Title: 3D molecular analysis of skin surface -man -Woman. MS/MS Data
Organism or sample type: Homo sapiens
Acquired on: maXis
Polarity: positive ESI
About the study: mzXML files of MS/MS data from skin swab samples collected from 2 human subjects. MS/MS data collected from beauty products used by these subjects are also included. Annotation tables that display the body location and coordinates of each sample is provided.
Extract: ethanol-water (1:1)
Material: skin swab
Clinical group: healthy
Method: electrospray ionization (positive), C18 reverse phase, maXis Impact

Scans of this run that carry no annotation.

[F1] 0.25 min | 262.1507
(149.119 2664);
(158.099 2571);
(177.017 2571);
(181.990 2430);
(182.965 2571);
(193.034 2477);
(200.978 2617);
(203.060 2477);
(211.979 2803);
(214.918 4719);
(218.951 2571);
(223.987 2430);
(225.931 3225);
(230.021 2383);
(236.994 2477);
(243.096 2571);
(243.946 2898);
(247.106 2430);
(251.032 2852);
(260.085 2852);
(260.203 2617);
(262.149 10000)

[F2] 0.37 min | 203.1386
(100.082 2686);
(106.060 2761);
(109.041 3208);
(116.069 2686);
(118.089 4104);
(130.009 3135);
(132.087 3806);
(146.043 2090);
(147.939 1493);
(152.005 3508);
(153.094 970);
(159.028 3208);
(159.114 1045);
(161.017 3657);
(167.102 2986);
(172.930 2239);
(181.160 3433);
(182.099 4104);
(185.079 2986);
(185.130 2837);
(186.066 3806);
(203.137 10000)

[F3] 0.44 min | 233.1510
(86.093 3110);
(100.934 2773);
(106.050 3613);
(108.089 4119);
(112.991 4033);
(122.970 5127);
(123.041 2688);
(126.104 4707);
(132.098 4539);
(146.043 3950);
(148.072 2605);
(159.091 3110);
(169.130 3445);
(181.090 3865);
(187.145 3865);
(188.066 2773);
(188.115 2856);
(190.965 3110);
(199.097 4873);
(213.153 4790);
(217.084 3276);
(233.152 10000)

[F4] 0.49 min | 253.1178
(74.951 3960);
(99.049 4158);
(108.043 4753);
(120.080 8911);
(122.075 4355);
(123.065 4158);
(125.027 5049);
(136.899 4753);
(157.973 4355);
(163.148 4158);
(166.084 10000);
(180.997 4753);
(188.872 5444);
(195.911 4355);
(208.998 4951);
(235.111 7227);
(237.247 4653);
(238.112 5049);
(238.158 5547);
(242.081 4456);
(251.138 6533);
(253.118 4851)

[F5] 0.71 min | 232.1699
(100.990 5834);
(111.022 7360);
(114.948 4583);
(116.958 5834);
(118.087 6251);
(120.891 5275);
(121.059 8053);
(128.951 6943);
(132.098 6664);
(134.121 8332);
(142.042 4583);
(146.970 6806);
(161.960 5275);
(169.114 5972);
(173.184 6251);
(176.971 6943);
(184.115 5834);
(189.954 4721);
(190.955 10000);
(191.970 5000);
(193.980 5834);
(217.150 5972)

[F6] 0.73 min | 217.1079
(136.920 9048);
(173.087 7778);
(175.112 4761);
(177.005 6826);
(186.930 2380);
(199.131 6826);
(200.994 5874);
(201.087 5557);
(214.023 5557);
(215.067 4919);
(215.096 10000)

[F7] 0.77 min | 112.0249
(76.967 9211);
(84.006 9737);
(112.029 10000)

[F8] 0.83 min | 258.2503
(103.070 9839);
(113.057 6826);
(138.961 7935);
(149.009 6191);
(160.134 4761);
(177.003 5557);
(181.173 10000);
(216.198 5557);
(221.033 6348);
(227.911 9521);
(239.142 4919);
(239.832 3333);
(243.166 5874);
(244.117 8569)

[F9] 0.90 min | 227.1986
(109.061 5596);
(116.072 9761);
(118.080 4048);
(120.078 5239);
(136.976 7261);
(146.956 4404);
(148.916 3452);
(154.046 5713);
(166.059 3333);
(171.979 6787);
(173.119 2620);
(175.146 4167);
(183.113 10000);
(183.148 3928);
(184.995 5239);
(202.994 4048);
(208.148 6787);
(225.111 3572)

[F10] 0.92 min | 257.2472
(106.947 4492);
(133.157 3899);
(137.135 3389);
(153.123 2881);
(156.880 3389);
(163.115 3560);
(168.140 2712);
(176.995 3560);
(185.174 3389);
(197.187 4321);
(202.128 3389);
(219.016 2627);
(219.212 3899);
(220.087 3982);
(222.046 2542);
(223.150 3899);
(224.004 3813);
(236.191 3052);
(239.140 2373);
(248.048 3982);
(255.233 3220);
(257.247 10000)

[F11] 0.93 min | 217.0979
(101.990 6926);
(126.057 7889);
(152.963 6542);
(172.980 6542);
(179.007 9236);
(199.142 7120);
(199.949 8657);
(204.170 1924);
(211.168 8463);
(215.076 5963);
(215.149 10000);
(215.207 6926)

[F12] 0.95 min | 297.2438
(125.056 1742);
(157.129 3940);
(161.138 3408);
(191.111 3105);
(195.013 2424);
(219.125 2803);
(225.087 3333);
(226.142 3105);
(239.235 4849);
(251.230 2500);
(256.175 3333);
(257.154 1895);
(257.247 10000);
(257.272 2878);
(258.247 3030);
(263.238 1742);
(277.118 2878);
(278.118 2046);
(279.877 2727);
(280.093 2727);
(295.118 2500);
(295.190 2046)

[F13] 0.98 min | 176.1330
(104.053 2500);
(110.015 6912);
(115.104 5296);
(116.973 3382);
(117.938 8232);
(155.971 7352);
(156.984 7060);
(157.079 10000);
(158.117 6620);
(158.962 6764)

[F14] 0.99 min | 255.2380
(111.018 7258);
(111.114 7745);
(131.003 6294);
(136.072 9839);
(139.111 7906);
(143.106 4518);
(147.076 5806);
(161.040 5000);
(171.137 5000);
(195.068 5806);
(207.121 7418);
(211.000 5645);
(218.046 7745);
(219.202 7097);
(221.148 7584);
(235.122 7906);
(236.072 7418);
(237.214 5163);
(239.149 10000);
(240.187 4355);
(241.958 4194);
(253.114 7258)

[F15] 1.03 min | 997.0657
(154.182 544);
(221.086 4021);
(227.077 1848);
(240.181 4348);
(245.101 5107);
(373.270 2717);
(412.186 3262);
(420.874 3369);
(475.084 3262);
(574.329 2610);
(577.716 2935);
(676.971 2827);
(693.281 5977);
(725.529 4021);
(725.894 4238);
(902.401 4673);
(921.948 5542);
(922.002 10000);
(923.026 4238);
(953.087 4021);
(965.149 1740);
(997.078 2610)

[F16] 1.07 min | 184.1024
(95.048 5311);
(101.918 5184);
(116.971 4570);
(123.044 8645);
(134.015 5803);
(139.036 5925);
(139.104 617);
(141.961 10000);
(142.941 6544);
(151.071 5925);
(161.055 7654);
(165.025 5803);
(167.104 4445);
(170.058 6048);
(184.105 4939)

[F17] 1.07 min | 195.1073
(136.007 3017);
(148.992 8866);
(151.032 6602);
(151.098 9429);
(154.976 9056);
(161.068 7736);
(164.976 8675);
(177.907 10000);
(193.006 6602)

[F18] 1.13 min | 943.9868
(145.042 2573);
(250.143 368);
(284.753 2059);
(425.148 3308);
(491.041 2793);
(538.675 2206);
(591.802 1985);
(650.377 735);
(736.614 2279);
(738.766 2206);
(748.938 441);
(762.732 1396);
(778.893 2279);
(788.979 809);
(789.857 2869);
(796.882 3457);
(806.563 1985);
(809.238 2793);
(838.405 4119);
(926.940 662);
(936.088 2279);
(943.976 10000)

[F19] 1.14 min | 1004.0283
(261.143 3540);
(345.166 4070);
(437.993 3274);
(451.757 2744);
(671.317 4248);
(677.862 2744);
(686.887 3452);
(773.952 3008);
(789.265 4514);
(816.860 2744);
(824.060 2832);
(826.902 4070);
(835.969 3452);
(850.882 3982);
(929.426 3982);
(944.003 10000);
(944.186 2920);
(945.003 5400);
(945.969 2920);
(946.529 3452);
(947.810 3540);
(1001.299 3186)

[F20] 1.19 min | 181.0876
(105.117 3733);
(119.075 4133);
(123.043 10000);
(124.047 7598);
(141.959 10000);
(155.117 3867)

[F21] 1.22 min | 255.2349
(114.115 8198);
(115.038 7539);
(123.116 6558);
(132.007 6230);
(137.975 7378);
(157.119 8032);
(163.952 8198);
(165.050 8853);
(171.147 8853);
(186.163 6724);
(195.096 6230);
(217.200 6885);
(223.180 7871);
(234.920 8359);
(237.146 6558);
(237.223 8359);
(238.190 10000);
(239.146 7212);
(241.107 7051);
(249.115 7539);
(253.140 8687);
(253.209 6724)

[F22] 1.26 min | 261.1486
(105.005 3647);
(130.045 4299);
(132.098 6822);
(133.107 3833);
(143.075 5047);
(150.902 2804);
(159.096 2992);
(165.088 3457);
(170.048 2523);
(174.985 4860);
(193.000 2618);
(198.118 4674);
(200.101 5236);
(216.069 4395);
(216.119 467);
(234.003 3647);
(243.121 5608);
(243.232 3085);
(244.116 10000);
(244.998 2244);
(245.088 3647);
(245.129 3457)

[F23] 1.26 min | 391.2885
(115.036 6221);
(149.023 10000);
(201.119 6890);
(211.119 3333);
(227.179 4111);
(237.257 4888);
(243.132 4221);
(261.165 4443);
(267.302 4443);
(336.151 3555);
(343.076 3889);
(345.140 4556);
(350.190 4666);
(358.187 3999);
(369.071 1666);
(372.447 2000);
(375.661 2000);
(376.005 1111)

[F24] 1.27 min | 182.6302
(97.061 5687);
(112.953 4019);
(120.013 4410);
(133.031 4511);
(134.966 3922);
(136.039 3136);
(141.956 6470);
(142.959 4802);
(159.963 3922);
(163.001 4118);
(166.144 4118);
(181.076 10000)

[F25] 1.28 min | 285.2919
(112.090 5817);
(117.077 7996);
(133.084 6362);
(150.907 4728);
(183.140 8361);
(192.981 7272);
(212.004 5817);
(214.930 5637);
(225.227 1636);
(226.960 10000);
(227.113 6362);
(238.116 7816);
(262.031 7452);
(265.059 7816);
(269.203 8906);
(283.180 8726)

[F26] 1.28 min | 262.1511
(119.014 2222);
(119.049 815);
(130.048 6445);
(132.105 2444);
(136.925 2742);
(153.089 3999);
(174.999 3037);
(175.017 2593);
(198.110 3926);
(209.151 2888);
(243.226 2296);
(244.122 10000);
(245.106 3630)

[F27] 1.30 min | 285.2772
(116.963 1842);
(149.135 1015);
(159.139 1578);
(164.912 1654);
(201.189 1654);
(215.195 1954);
(224.013 1390);
(225.105 3083);
(225.227 1316);
(229.127 2218);
(237.011 1428);
(241.228 2218);
(244.235 1466);
(247.240 1542);
(249.143 1578);
(259.069 1428);
(267.163 1842);
(268.276 1692);
(283.082 1354);
(283.125 1842);
(283.149 1165);
(285.280 10000)

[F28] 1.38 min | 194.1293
(128.042 8306);
(133.088 8813);
(145.961 4915);
(146.970 6104);
(149.963 6611);
(150.019 6104);
(150.986 8135);
(154.981 7290);
(164.087 10000);
(171.048 2034);
(173.997 6777);
(175.025 7456);
(177.008 5762)

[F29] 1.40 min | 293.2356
(112.109 3427);
(118.070 4191);
(123.043 3522);
(134.052 4761);
(139.040 9904);
(142.120 5048);
(147.047 4191);
(157.059 4096);
(159.046 3809);
(160.136 10000);
(163.036 4666);
(165.052 3618);
(166.087 4283);
(188.065 3904);
(199.159 3237);
(235.103 4283);
(246.121 4570);
(251.139 3331);
(275.255 4570);
(291.086 7236);
(291.209 4191);
(291.223 4761)

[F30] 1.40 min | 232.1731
(114.976 7715);
(136.076 2982);
(136.162 2631);
(173.100 8067);
(192.979 8420);
(210.911 10000);
(211.990 8772);
(215.205 8772);
(230.144 3332);
(230.170 7715)

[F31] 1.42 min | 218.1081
(111.051 8475);
(115.038 10000);
(122.071 9153);
(142.094 7292);
(145.097 9153);
(154.065 6441);
(159.098 8138);
(174.002 6614);
(200.955 8475);
(201.107 3730)

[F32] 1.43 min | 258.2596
(96.114 3093);
(100.952 2590);
(132.101 2805);
(153.128 2949);
(191.915 1726);
(201.184 2949);
(209.013 3452);
(215.198 3740);
(223.044 10000);
(225.045 2374);
(233.051 2734);
(236.059 2949);
(239.146 3311);
(243.021 2230);
(243.129 2302);
(244.111 2517);
(258.256 6187)

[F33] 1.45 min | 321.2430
(104.053 5610);
(120.076 2041);
(165.134 2754);
(175.125 1021);
(176.944 6431);
(199.013 4897);
(209.151 4592);
(228.967 10000);
(229.019 8877);
(238.899 3062);
(240.138 3367);
(247.136 3572);
(247.237 4387);
(248.954 4490);
(257.272 4285);
(302.376 3877);
(319.217 4490)

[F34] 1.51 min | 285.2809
(121.097 3872);
(155.973 3521);
(177.132 3381);
(186.038 4719);
(193.997 6055);
(215.090 3381);
(225.109 6899);
(225.221 3804);
(226.230 3662);
(239.144 3804);
(243.240 4507);
(244.945 3591);
(247.247 3943);
(250.962 3804);
(253.139 4297);
(265.252 3521);
(269.258 3521);
(276.140 3662);
(283.126 4297);
(283.155 10000);
(283.262 3591);
(285.281 9438)

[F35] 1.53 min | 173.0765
(115.038 5654);
(143.109 2610);
(155.055 5654);
(171.066 3804);
(173.076 10000)

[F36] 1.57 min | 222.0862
(112.993 7021);
(120.085 10000);
(128.951 7661);
(131.021 8936);
(131.103 5532);
(159.865 1064);
(179.106 8726);
(202.952 7446);
(220.043 7021)

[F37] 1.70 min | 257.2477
(86.896 4104);
(100.084 5786);
(108.027 5158);
(120.078 4313);
(125.091 10000);
(137.132 4945);
(163.171 4420);
(165.903 4210);
(173.163 4945);
(184.981 5577);
(185.984 5051);
(195.058 4629);
(195.102 4313);
(209.082 4735);
(211.038 4629);
(215.190 3788);
(221.074 4313);
(237.221 7575);
(241.169 5786);
(255.122 5051);
(255.157 4210);
(255.234 4945)

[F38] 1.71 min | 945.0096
(175.070 8276);
(282.209 2760);
(309.937 10000);
(310.993 5345);
(332.172 1380);
(338.220 7243);
(565.946 5862);
(567.500 7586);
(568.933 1896);
(642.883 7933);
(666.356 2242);
(677.877 3105);
(690.167 9483);
(720.718 1896);
(759.054 7933);
(789.036 4829);
(805.682 8624);
(870.171 6036);
(870.869 4312);
(877.690 3448);
(901.098 4138);
(941.021 4655)

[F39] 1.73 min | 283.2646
(119.084 5792);
(139.111 5527);
(189.028 3553);
(191.015 1975);
(207.153 10000);
(215.216 5135);
(221.077 6715);
(223.088 6845);
(237.024 4343);
(237.067 5135);
(239.032 5527);
(240.045 4212);
(261.256 6845);
(268.039 6449);
(270.796 6449);
(281.140 4212)

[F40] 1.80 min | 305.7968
(110.074 9331);
(139.062 6167);
(142.973 6167);
(161.068 10000);
(218.072 6167);
(244.999 5332);
(245.076 7002);
(245.101 9668);
(259.063 7500);
(261.079 5498);
(261.143 6665);
(262.947 6167);
(263.028 5166);
(266.935 6665);
(271.090 6665);
(285.209 5166);
(286.121 8169);
(287.149 6333);
(289.281 7168);
(303.198 5669);
(303.225 6665);
(303.686 8667)

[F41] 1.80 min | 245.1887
(139.071 5864);
(183.056 4933);
(183.097 10000);
(185.060 5999);
(191.138 5199);
(204.924 4933);
(213.107 6667);
(227.008 5598);
(243.232 6801)

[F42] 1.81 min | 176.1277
(101.036 5522);
(116.982 3142);
(125.020 3999);
(128.954 5620);
(130.116 3142);
(130.998 3999);
(142.992 3904);
(146.999 4285);
(149.011 3237);
(156.110 3523);
(156.962 3809);
(157.996 3713);
(158.113 10000);
(159.164 1047);
(164.989 3428)

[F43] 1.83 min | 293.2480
(105.032 3999);
(120.078 6802);
(132.078 5298);
(139.033 5098);
(143.068 4800);
(149.055 3301);
(160.131 4500);
(160.162 6001);
(161.057 8101);
(166.084 4199);
(189.045 3799);
(189.129 4299);
(205.098 3999);
(207.075 4800);
(208.073 5400);
(219.175 4399);
(227.125 3999);
(232.101 4700);
(275.116 3401);
(279.108 5098);
(291.098 3301);
(293.249 10000)

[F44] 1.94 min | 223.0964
(114.957 1121);
(115.115 1121);
(123.080 1541);
(129.101 1232);
(131.001 2578);
(132.002 1456);
(141.966 1456);
(147.130 1541);
(162.118 1876);
(173.006 1456);
(175.083 1289);
(178.010 1289);
(181.083 1372);
(182.973 1121);
(187.050 1372);
(188.015 1484);
(190.105 1876);
(198.113 1289);
(207.142 1344);
(218.937 1484);
(221.074 1484);
(223.094 10000)

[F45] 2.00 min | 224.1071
(96.088 5576);
(100.936 6724);
(107.079 6888);
(115.085 6724);
(133.038 8362);
(141.959 5411);
(154.986 7217);
(165.053 10000);
(186.074 7704);
(189.031 7217);
(191.006 8033);
(191.138 3115);
(204.048 8526);
(205.192 6066);
(207.124 4099);
(214.137 7381);
(217.972 984);
(224.106 5740)

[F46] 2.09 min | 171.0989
(82.899 1288);
(110.974 3635);
(127.076 4319);
(132.944 1515);
(144.094 3105);
(146.973 3105);
(151.034 2500);
(151.069 4243);
(151.946 2651);
(169.047 3865);
(171.097 10000)

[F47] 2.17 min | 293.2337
(102.091 3208);
(113.055 1764);
(126.946 2459);
(136.073 6416);
(139.041 2567);
(142.125 2405);
(146.151 2352);
(149.953 2139);
(155.102 2192);
(160.134 10000);
(167.040 2513);
(177.164 3314);
(190.913 2244);
(196.193 1817);
(199.075 1977);
(237.180 2085);
(251.069 2513);
(254.833 2298);
(254.858 1924);
(264.864 2567);
(275.268 2513);
(278.148 1871)

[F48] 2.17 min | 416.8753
(131.010 5747);
(134.059 4893);
(143.121 3831);
(158.111 5957);
(171.113 4148);
(176.125 5107);
(187.088 4043);
(214.131 5957);
(217.080 3831);
(219.061 5000);
(242.159 4575);
(253.111 5425);
(263.041 3723);
(275.169 4468);
(305.141 4575);
(323.036 4468);
(356.227 3831);
(357.118 5640);
(384.051 5215);
(388.817 5850);
(397.244 4255);
(414.274 10000)

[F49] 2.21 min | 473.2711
(139.946 3503);
(143.118 6787);
(184.095 3577);
(187.101 3796);
(196.090 3284);
(214.239 3284);
(229.025 3213);
(231.105 4526);
(237.100 3503);
(243.108 3430);
(247.127 3723);
(247.136 3577);
(263.096 3430);
(286.249 3650);
(315.176 3796);
(334.031 3870);
(411.693 3213);
(438.214 3577);
(446.149 3213);
(470.700 3940);
(470.838 4307);
(473.269 10000)

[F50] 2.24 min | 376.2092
(95.065 8677);
(120.078 5737);
(149.062 8970);
(166.085 5737);
(184.084 5737);
(204.099 5586);
(207.032 5737);
(227.098 6470);
(231.168 6323);
(251.092 5884);
(271.127 10000);
(300.115 5884);
(313.067 7646);
(322.097 7207);
(328.089 8086);
(329.731 9116);
(353.435 6914);
(357.209 6323);
(361.139 5737);
(373.843 9116);
(374.201 6177);
(374.425 8677)

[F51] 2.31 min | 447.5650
(128.976 6517);
(155.157 8034);
(167.916 7881);
(187.118 6970);
(226.915 6364);
(231.168 6517);
(232.945 7576);
(247.096 8338);
(257.141 7729);
(265.033 7428);
(293.132 8186);
(305.096 7576);
(335.922 9245);
(337.101 6970);
(369.125 8338);
(376.055 8338);
(382.213 7576);
(391.466 7123);
(429.752 8941);
(430.214 6517);
(445.875 10000);
(445.917 9848)

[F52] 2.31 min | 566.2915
(141.099 2300);
(183.150 2673);
(191.078 2727);
(199.092 2888);
(204.073 2354);
(236.014 2300);
(248.136 3154);
(255.147 2781);
(309.131 2300);
(333.239 2406);
(354.149 2300);
(373.208 2512);
(385.164 2354);
(411.245 2300);
(482.544 2354);
(485.161 2354);
(508.660 2460);
(545.217 2460);
(563.127 2460);
(563.637 2354);
(564.758 2460);
(566.296 10000)

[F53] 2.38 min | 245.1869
(95.049 5220);
(119.084 3914);
(123.083 4434);
(132.099 7915);
(141.090 3479);
(149.057 3218);
(163.112 3044);
(169.125 10000);
(171.119 3479);
(194.127 5132);
(199.176 9219);
(202.969 3218);
(207.133 3218);
(209.121 4521);
(211.132 4695);
(212.138 3652);
(226.070 3479);
(228.068 4434);
(243.142 5132);
(243.167 3479);
(243.222 3914);
(245.187 4871)

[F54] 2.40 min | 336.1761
(123.114 6343);
(129.101 6221);
(135.057 7075);
(154.048 7075);
(161.017 6099);
(169.091 6831);
(176.135 7197);
(225.123 7803);
(240.055 6099);
(244.996 6953);
(262.167 6221);
(269.837 6099);
(280.137 10000);
(298.162 7319);
(299.212 6953);
(302.678 6831);
(304.172 7559);
(318.144 6343);
(328.673 5854);
(331.903 9023);
(334.155 8535);
(334.188 5732)

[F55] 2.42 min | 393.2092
(150.089 2974);
(152.071 3311);
(167.066 3513);
(169.099 3040);
(209.088 4121);
(209.125 3176);
(229.112 2837);
(253.082 3582);
(295.170 2837);
(300.694 4121);
(333.173 3108);
(353.161 3242);
(370.185 3784);
(375.168 5000);
(375.310 3445);
(378.878 4595);
(385.402 4866);
(388.385 5205);
(390.235 3784);
(390.678 3987);
(391.202 3176);
(393.210 10000)

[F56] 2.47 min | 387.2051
(123.078 2311);
(149.096 2500);
(161.129 2546);
(165.127 2546);
(175.120 2595);
(176.812 2783);
(201.011 2830);
(207.137 10000);
(207.192 2406);
(224.147 2500);
(225.147 3538);
(247.122 3867);
(335.185 2217);
(362.209 2925);
(369.201 2217);
(371.227 3679);
(372.224 3679);
(379.129 2264);
(381.679 2642);
(384.215 2878);
(385.217 3113);
(385.417 2688)

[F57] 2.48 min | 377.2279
(140.080 4229);
(147.042 3740);
(182.056 4797);
(194.117 5205);
(205.081 3821);
(211.170 3660);
(243.089 4309);
(277.156 3660);
(279.148 4634);
(300.176 4146);
(301.080 4797);
(308.110 4229);
(332.215 4797);
(342.162 3660);
(360.197 3901);
(365.714 4229);
(367.970 5122);
(372.912 5693);
(374.447 4229);
(375.205 5610);
(375.418 5449);
(377.223 10000)

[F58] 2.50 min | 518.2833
(129.995 2744);
(136.032 2927);
(203.065 3049);
(203.110 2805);
(249.146 2744);
(298.131 2927);
(316.153 4634);
(333.148 2622);
(390.203 2683);
(395.212 3049);
(429.234 10000);
(430.246 3110);
(431.205 2744);
(449.522 4451);
(454.977 3962);
(484.189 2683);
(484.850 3538);
(489.484 2988);
(491.909 3171);
(507.274 2927);
(509.697 2744);
(514.236 3049)

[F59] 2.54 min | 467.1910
(145.049 695);
(145.068 713);
(156.083 820);
(180.149 695);
(193.083 784);
(198.104 731);
(252.108 802);
(283.158 731);
(293.241 767);
(307.060 873);
(343.684 731);
(353.835 1230);
(377.411 1016);
(411.003 713);
(414.707 1355);
(446.022 784);
(451.216 1034);
(454.859 838);
(460.227 1141);
(461.671 963);
(461.718 802);
(467.189 10000)

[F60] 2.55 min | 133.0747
(98.091 4211);
(111.020 5474);
(111.951 4841);
(112.016 3999);
(112.035 6528);
(112.989 947);
(113.960 2947);
(115.042 3684);
(115.964 4106);
(133.076 10000)

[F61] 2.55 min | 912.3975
(163.072 2367);
(463.966 3433);
(467.190 10000);
(535.202 2959);
(584.249 2722);
(589.253 2959);
(741.288 3076);
(749.819 3018);
(768.386 2781);
(806.692 3254);
(832.881 2544);
(844.848 2426);
(851.020 2426);
(852.768 2839);
(869.541 2839);
(869.829 3728);
(887.818 2722);
(895.746 2544);
(909.733 2900);
(909.889 3254);
(910.429 2544);
(912.390 4143)

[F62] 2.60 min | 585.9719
(181.039 4238);
(190.083 3899);
(287.101 4407);
(295.163 4661);
(300.197 3899);
(325.161 4407);
(354.194 3899);
(359.133 4321);
(386.144 3899);
(429.945 5254);
(447.928 3899);
(468.207 4575);
(502.154 4575);
(502.279 5000);
(527.056 4238);
(528.258 4407);
(550.915 6104);
(554.663 3899);
(577.605 4153);
(583.604 4746);
(583.681 5933);
(585.965 10000)

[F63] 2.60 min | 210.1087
(102.947 3652);
(119.084 7938);
(123.041 7145);
(123.116 6986);
(130.998 6828);
(131.082 5717);
(133.059 6193);
(148.999 4128);
(149.103 5876);
(150.094 6828);
(169.034 8731);
(173.100 7621);
(174.036 10000);
(174.136 5876);
(184.968 6035);
(191.141 6510);
(193.155 5397);
(194.124 8572);
(195.124 9366)
